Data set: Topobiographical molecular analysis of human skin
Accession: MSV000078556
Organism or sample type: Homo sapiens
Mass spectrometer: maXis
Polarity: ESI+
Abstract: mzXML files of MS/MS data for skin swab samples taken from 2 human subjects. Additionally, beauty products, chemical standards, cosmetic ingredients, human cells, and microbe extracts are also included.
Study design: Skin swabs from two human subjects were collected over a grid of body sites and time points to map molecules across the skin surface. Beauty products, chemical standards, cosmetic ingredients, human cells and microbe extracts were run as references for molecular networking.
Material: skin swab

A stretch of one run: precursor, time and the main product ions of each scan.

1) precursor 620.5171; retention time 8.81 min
m/z	intensità
618.729	4751
618.432	4000
618.362	5502
617.799	5502
617.474	4253
617.417	6751
616.929	10000
614.685	5502
613.971	7004
612.981	5751
612.479	4751
611.972	5502
611.736	6253
600.961	4751
583.913	6004
582.938	6502
557.920	5000
488.318	4751
480.276	5000
443.348	5502
366.139	4000
365.131	3751
311.301	4000
299.934	4751
298.283	4751
282.955	5000
280.186	6502
269.719	5000
249.070	5502
235.160	5000
231.194	5253
173.155	3251
116.118	5000
115.114	5000
102.101	5000

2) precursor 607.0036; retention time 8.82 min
m/z	intensità
600.934	1469
600.432	3033
599.957	604
599.463	1407
598.958	3397
598.457	6463
597.956	10000
563.373	511
543.381	678
429.283	678
359.259	521
327.760	1000
301.213	490
298.741	1000
290.234	521
289.236	740
272.197	678
270.221	708
269.720	1813
243.177	646
233.175	886
231.193	1512
214.156	834
175.133	1219
173.153	5421
117.090	1939
115.111	2919

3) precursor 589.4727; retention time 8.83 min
m/z	intensità
587.759	1008
587.419	966
587.335	1638
586.766	1093
586.442	1093
582.963	2101
579.401	1008
548.936	1050
532.433	1093
524.388	1261
523.387	1722
465.342	1050
425.306	1093
413.384	966
407.307	1471
367.263	1135
349.262	2269
348.270	1008
320.241	1932
291.215	3276
289.236	1848
234.170	966
233.174	3572
231.193	4663
231.161	1177
204.154	966
175.132	3865
174.156	4622
173.153	10000
159.134	1428
137.106	1008
117.092	2522
116.113	1555
115.112	5713
115.074	1555
107.967	924

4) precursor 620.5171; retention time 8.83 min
m/z	intensità
618.430	2951
617.933	5523
617.805	1999
617.432	10000
616.939	3522
614.395	2761
612.476	2761
611.973	5238
609.419	2191
598.957	2191
576.973	1999
562.405	2095
487.282	2191
350.266	1999
339.104	1999
301.220	2191
289.240	2475
250.195	2285
241.205	2857
233.172	3143
226.219	2191
191.167	2475
173.154	5810
115.109	2951

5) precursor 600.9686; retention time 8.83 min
m/z	intensità
599.463	1836
598.957	4988
598.457	10000
597.955	8188
545.370	943
539.909	869
405.319	1141
371.236	1266
359.258	943
356.777	943
349.260	844
330.237	1092
327.760	1761
308.241	1340
301.719	1415
301.221	2407
299.239	1464
298.739	1564
291.217	992
289.235	4243
272.199	1836
270.219	1687
269.719	2778
261.207	918
251.186	869
243.177	1886
241.202	1936
233.174	2532
231.192	3921
214.154	2705
212.180	1067
175.131	1936
174.158	918
173.153	4939
117.092	1862
115.111	2681

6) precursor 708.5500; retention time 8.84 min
m/z	intensità
707.010	1183
706.454	1075
688.688	1613
664.455	7257
663.454	10000
608.393	968
607.387	2259
551.330	1075
535.032	1022
495.264	5054
477.827	1130
461.852	1774
440.206	1774
439.380	1130
439.206	8768
385.155	1236
384.140	3281
383.143	6884
368.915	1989
368.430	1236
367.355	1183
365.135	2850
354.835	1075
328.080	1828
327.119	1344
327.079	5217
310.307	1613
309.821	1075
307.114	1828
282.280	1183
280.909	1291
277.921	1075
252.044	1130
251.043	1075
140.076	1236
129.985	1130

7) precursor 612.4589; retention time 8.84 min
m/z	intensità
610.953	506
610.452	2884
609.950	7820
609.449	10000
608.947	7543
601.933	216
601.435	684
600.932	1143
600.431	1039
485.347	208
429.282	385
371.238	242
359.257	255
347.280	208
330.238	467
301.220	355
272.696	398
272.201	515
243.175	623
233.173	251
231.193	402
214.155	550
185.136	398
173.154	1009
115.110	736

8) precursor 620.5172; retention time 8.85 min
m/z	intensità
618.935	1720
618.432	4707
618.392	1403
617.938	5611
617.436	6471
617.193	1132
616.939	4389
612.979	1449
612.473	3712
612.384	1222
611.975	10000
609.429	2806
608.939	1177
608.421	1267
598.960	1539
598.454	1449
598.095	1267
597.947	2535
535.392	1403
405.325	1403
396.268	1086
368.255	1132
347.279	1630
233.176	1856
231.195	2852
173.153	6426
117.091	2172
115.113	3576

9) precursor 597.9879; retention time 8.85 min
m/z	intensità
589.940	585
429.282	747
405.322	1045
371.236	759
367.276	684
359.758	585
357.285	722
356.781	1506
349.260	684
347.282	1381
328.264	585
327.762	1841
301.723	784
301.222	1244
299.245	920
298.741	4131
289.239	1543
272.697	1132
272.198	1220
270.218	2215
269.719	5054
251.185	933
250.204	672
243.175	1867
241.201	1555
233.175	3420
232.194	833
231.196	3646
214.155	1717
175.133	2625
174.157	1468
173.154	10000
118.095	634
117.091	2587
115.112	3210

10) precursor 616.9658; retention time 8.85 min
m/z	intensità
615.283	3151
613.926	4248
613.431	10000
613.351	3013
612.970	3424
612.918	4248
611.973	9315
608.930	9725
608.415	5205
597.952	4382
443.286	3013
365.135	4382
329.804	3151
289.235	4111
233.172	7671
232.197	3424
231.194	4382
212.099	3013
176.144	3013
173.152	3698
159.140	3013
117.091	7812
115.110	5342
101.097	3151

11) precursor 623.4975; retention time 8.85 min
m/z	intensità
621.991	3633
621.568	538
621.489	5425
621.094	418
620.987	10000
620.912	508
620.483	9834
620.416	523
620.106	538
619.909	1181
619.720	388
617.470	374
613.482	493
612.978	613
612.474	1554
611.973	762
600.430	523
599.467	523
599.185	374
597.965	553
594.415	374
583.410	388
347.271	568
342.279	703
342.242	403
298.737	448
233.177	403
232.198	359
231.192	688
174.156	628
173.154	1599
133.065	374
117.089	986
115.109	986

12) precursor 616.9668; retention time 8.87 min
m/z	intensità
614.469	3476
613.924	4662
613.425	4831
613.307	2204
612.474	4408
611.969	10000
609.422	4831
608.926	4746
608.422	5765
598.962	2204
597.949	5257
496.870	3391
428.826	2882
338.734	2629
289.237	4154
231.197	5000
185.138	2289
173.152	4831
117.091	5257
115.109	3307

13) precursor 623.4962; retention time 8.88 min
m/z	intensità
621.991	1926
621.879	271
621.735	228
621.487	4702
621.419	280
621.349	289
620.985	9614
620.916	368
620.762	254
620.484	10000
620.416	508
620.330	271
619.911	464
617.805	245
613.477	744
612.976	307
612.472	1331
611.968	665
601.440	210
597.962	604
480.878	210
405.325	280
347.280	359
290.237	245
279.714	210
233.172	359
231.196	307
227.132	210
175.133	377
173.157	1077
117.092	526

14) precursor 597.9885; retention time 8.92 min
m/z	intensità
429.283	528
406.324	682
405.322	975
385.802	826
359.257	533
357.282	493
356.781	1290
349.254	539
347.278	1009
330.238	872
328.262	969
327.761	1623
301.220	1388
299.740	505
299.240	1307
298.740	3866
291.219	917
289.236	1583
272.702	872
272.197	2380
270.221	1565
269.719	4882
251.188	654
250.200	877
243.176	2541
241.201	1038
233.174	2266
232.196	963
231.195	4020
214.156	1623
175.132	1789
174.156	986
173.154	10000
117.091	2947
116.115	539
115.111	4125

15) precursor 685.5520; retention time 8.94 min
m/z	intensità
683.987	4912
683.549	6665
683.473	8598
683.082	4033
677.501	6488
676.994	4210
665.457	4561
648.387	3509
636.750	4384
619.847	3509
611.917	3683
472.863	4912
429.127	3509
378.786	3509
369.785	3683
360.757	4033
300.809	4384
297.090	4210
295.184	3860
272.193	4210
270.975	4033
270.716	3509
269.860	5262
262.117	4210
177.061	3860
157.123	6665
150.014	3860
141.118	3683
117.091	10000

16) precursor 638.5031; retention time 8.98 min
m/z	intensità
636.995	3489
636.488	6021
635.989	8242
635.708	672
635.492	10000
634.791	594
630.462	594
629.542	569
629.445	594
627.988	853
627.475	2739
626.976	1602
621.690	775
612.405	801
359.769	620
337.108	569
336.834	620
330.240	620
328.761	723
298.735	1137
283.263	775
231.194	827
214.967	594
184.902	569
174.157	723
173.155	982
159.139	672
137.125	801
119.095	569
117.091	1085
115.113	1473

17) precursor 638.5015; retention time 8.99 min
m/z	intensità
636.997	1289
636.937	240
636.826	267
636.491	4061
635.990	10000
635.489	7510
632.889	258
630.448	311
629.953	684
629.454	818
627.981	951
627.479	1458
626.976	1973
357.284	249
349.252	249
327.762	329
301.215	373
299.242	400
298.735	373
291.219	453
270.224	302
269.721	560
233.174	604
232.194	364
231.193	1022
214.154	453
185.133	382
174.153	338
173.153	720
117.091	711
115.109	764
115.074	302

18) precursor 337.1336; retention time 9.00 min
m/z	intensità
320.283	6389
250.865	5556
184.886	10000

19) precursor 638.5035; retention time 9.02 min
m/z	intensità
636.993	1435
636.492	6483
635.991	9175
635.489	10000
630.458	297
629.956	602
629.453	859
628.484	527
627.985	762
627.477	1975
626.976	2524
347.282	310
330.233	332
327.757	368
311.220	217
299.238	332
298.740	359
289.236	394
272.193	403
270.225	323
269.721	385
261.712	226
233.175	841
231.193	655
175.133	239
174.157	350
173.153	2121
159.135	279
117.091	638
115.111	903

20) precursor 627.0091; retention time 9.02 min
m/z	intensità
624.146	1477
502.890	1420
485.352	1705
482.374	2045
443.850	1932
429.284	1818
414.821	1420
407.290	2557
386.305	2784
356.781	5398
349.259	1477
346.121	1420
329.229	2045
327.756	4034
301.215	3295
299.240	1875
298.739	2386
291.213	2670
290.223	2386
289.234	3466
285.805	1420
269.721	5628
249.205	1420
241.196	1932
234.182	1420
233.174	7105
231.197	5227
175.132	1591
174.158	2557
173.153	10000
116.116	1591
115.111	5741
107.971	1648

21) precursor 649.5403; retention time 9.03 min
m/z	intensità
647.917	1875
647.453	3000
646.953	6000
646.459	10000
645.951	5501
641.986	1626
641.484	2375
640.995	4377
640.096	1562
637.946	2438
626.965	2438
605.811	1438
522.019	1250
481.891	1562
361.188	1313
347.076	1250
339.107	1313
337.103	5626
331.202	1313
327.043	1250
313.261	2626
291.226	1313
281.175	1250
280.199	1375
251.164	1562
233.172	1438
231.197	1500
175.131	1313
173.152	2688
117.091	2313
115.108	1375

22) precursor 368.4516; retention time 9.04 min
m/z	intensità
366.208	4221
366.139	10000
185.051	4221
183.106	5333
177.167	4444
132.987	3555

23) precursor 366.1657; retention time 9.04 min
m/z	intensità
317.337	9545
309.278	8636
235.166	10000
133.088	8636

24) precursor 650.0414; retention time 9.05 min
m/z	intensità
648.436	10000
648.176	1731
647.937	2372
647.450	4617
646.956	9360
646.455	8913
645.949	1859
642.808	1731
641.989	2372
641.496	7565
641.445	1667
640.995	6668
638.439	1603
637.948	3526
628.909	1731
627.977	2243
626.965	5834
429.320	1731
429.279	1603
409.815	1603
405.326	1731
347.278	2437
337.108	4296
309.223	2308
280.190	1474
272.201	1474
233.175	2565
232.198	1539
231.193	2437
173.154	4039
159.134	2243
117.087	2051

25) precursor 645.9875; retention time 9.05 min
m/z	intensità
644.481	5886
644.161	2523
643.495	3737
642.989	3924
642.949	4298
642.731	2430
642.462	5421
641.967	5047
641.494	5792
640.990	6912
638.795	2430
637.942	3270
637.635	2896
637.434	4953
627.923	2523
561.406	2523
538.584	2430
477.840	2055
412.326	2336
289.237	3737
280.689	2243
249.206	2149
231.193	5515
225.108	2243
212.039	2430
173.152	10000
115.112	2617

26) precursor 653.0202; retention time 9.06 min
m/z	intensità
651.390	273
651.010	1841
650.684	273
650.508	5391
650.008	10000
649.935	748
649.629	261
649.503	9585
649.023	416
642.484	368
641.839	273
641.489	641
640.982	677
627.480	333
626.975	321
597.959	285
563.377	261
438.335	285
388.287	261
365.288	249
353.241	249
342.275	249
338.124	273
337.106	309
304.042	261
298.741	309
290.240	404
231.192	297
224.238	261
207.876	356
174.176	249
174.155	273
173.155	736
121.100	309
117.091	439
115.111	345

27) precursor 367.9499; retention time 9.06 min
m/z	intensità
366.140	5172
365.135	10000
336.233	1091
333.210	1149
324.324	1264
320.867	1437
282.948	1091
281.946	1149
279.315	1091
200.940	1379

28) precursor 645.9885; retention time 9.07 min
m/z	intensità
643.013	3710
642.947	8541
642.452	10000
641.948	8763
641.498	5058
641.003	4831
638.443	8203
637.940	6405
637.440	6855
631.457	3147
627.481	4382
626.978	5058
559.357	2809
405.315	3821
309.284	2809
173.154	8318
117.093	4270
115.111	8433
115.075	5507

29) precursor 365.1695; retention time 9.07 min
m/z	intensità
282.982	7038
279.874	8519
243.097	7038
214.973	7778
163.084	10000
133.079	7406

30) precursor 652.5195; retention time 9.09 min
m/z	intensità
651.010	1929
650.621	263
650.510	3413
650.431	308
650.006	7466
649.929	291
649.504	10000
649.431	759
648.936	1256
641.991	331
641.484	354
640.989	559
627.980	206
627.472	377
626.974	285
354.289	217
231.194	428
173.155	280
117.093	571
115.111	234

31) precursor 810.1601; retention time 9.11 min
m/z	intensità
808.549	5000
808.387	3947
808.044	2894
807.971	3947
807.856	3551
806.348	3157
802.590	2762
767.004	2630
725.937	2630
683.933	3026
653.353	2762
641.445	4472
640.954	4868
640.451	10000
638.487	3157
598.453	2762
446.249	4079
401.210	2894
371.242	2630
338.094	2630
282.948	3026
234.185	2630
233.174	4340
232.197	2630
175.134	2762
174.156	2762
173.153	5921
173.075	3026
144.081	2630
118.056	3289
117.088	2762
115.112	5525
115.094	2762

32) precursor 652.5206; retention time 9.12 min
m/z	intensità
651.008	1085
650.663	281
650.509	2998
650.435	341
650.123	341
650.008	8223
649.937	638
649.504	10000
649.432	517
649.024	226
648.935	773
641.988	261
641.493	347
640.993	367
627.480	311
626.976	472
521.404	316
337.104	241
289.237	241
231.192	306
175.131	337
173.153	969
117.090	347
115.112	281

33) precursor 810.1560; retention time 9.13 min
m/z	intensità
808.015	5455
807.521	3750
806.880	2273
804.741	2273
726.474	3068
683.452	2386
641.449	2727
640.943	7045
640.438	5682
545.351	2500
504.807	2386
433.354	2386
429.288	4318
385.775	2273
339.130	2727
291.237	2614
291.211	5682
289.237	2841
268.875	2386
233.172	5909
231.194	2500
175.131	6250
174.156	3636
173.153	5795
173.015	2273
117.090	8523
115.110	10000

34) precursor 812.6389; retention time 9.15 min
m/z	intensità
811.124	2542
810.618	6934
810.117	8066
809.615	10000
809.282	608
808.519	690
801.110	884
789.429	608
748.671	580
682.922	580
667.435	773
640.936	608
640.431	663
487.323	718
429.294	1050
365.129	580
299.243	608
285.247	635
269.730	690
233.177	967
231.195	4861
229.223	635
195.121	580
175.131	829
173.191	580
173.154	3398
118.093	580
117.093	1824
115.111	1160
115.074	552
101.093	663

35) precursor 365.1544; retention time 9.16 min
m/z	intensità
363.200	7202
355.902	10000
324.169	7601
303.985	7601
292.104	8798
282.821	7601
198.961	8403
179.090	8403
165.082	8000
158.964	7601
109.973	8403

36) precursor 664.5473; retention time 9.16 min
m/z	intensità
662.962	3419
662.824	2532
662.128	3166
660.134	3545
659.491	2913
659.000	2913
658.460	3038
657.511	3291
656.925	2532
656.498	10000
655.984	5064
626.973	2785
621.412	3038
612.410	2913
601.437	2785
540.892	2913
537.956	2785
415.800	3291
363.883	2913
356.781	2532
337.106	3545
330.735	3038
328.917	2659
327.766	3291
247.835	3038
199.168	2659
175.135	2659
173.151	7217
156.111	2913
117.095	2406
101.097	3419

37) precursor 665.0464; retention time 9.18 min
m/z	intensità
663.508	5353
663.448	3373
662.533	3142
662.112	4187
659.473	4885
658.960	4537
656.990	4652
656.553	3607
656.499	9537
655.999	9189
429.290	2677
300.240	2908
269.879	3025
263.251	2560
233.175	3721
231.195	5119
185.151	2677
173.151	10000
117.090	6861
115.110	5701

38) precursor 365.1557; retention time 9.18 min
m/z	intensità
335.176	9200
319.291	8400
273.856	8800
243.100	6796
227.180	7600
196.125	8800
151.096	9600
141.111	10000
140.995	8000

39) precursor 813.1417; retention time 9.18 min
m/z	intensità
811.620	711
811.119	3553
810.941	455
810.617	7142
810.113	10000
809.934	838
809.795	565
809.616	8217
809.456	528
809.269	437
808.192	455
802.102	638
795.540	528
738.504	455
647.764	437
640.488	419
486.347	419
470.794	474
371.234	547
366.135	419
328.259	437
307.748	437
291.216	455
255.163	419
243.176	455
233.174	1075
231.196	929
174.155	1166
173.153	2752
117.090	1712
115.113	1530

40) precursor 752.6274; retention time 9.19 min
m/z	intensità
750.588	621
750.499	817
750.390	686
749.998	621
749.050	621
688.679	621
679.470	621
669.479	817
648.974	621
640.936	751
614.887	621
524.352	621
515.882	686
472.876	719
414.273	621
413.901	980
397.931	654
387.785	719
351.263	654
347.280	621
347.239	751
337.129	654
328.263	751
283.249	621
261.175	948
244.855	621
233.172	654
232.870	817
232.200	817
229.206	1307
228.204	2646
227.201	10000
227.169	719
200.867	686
173.155	751
115.113	654
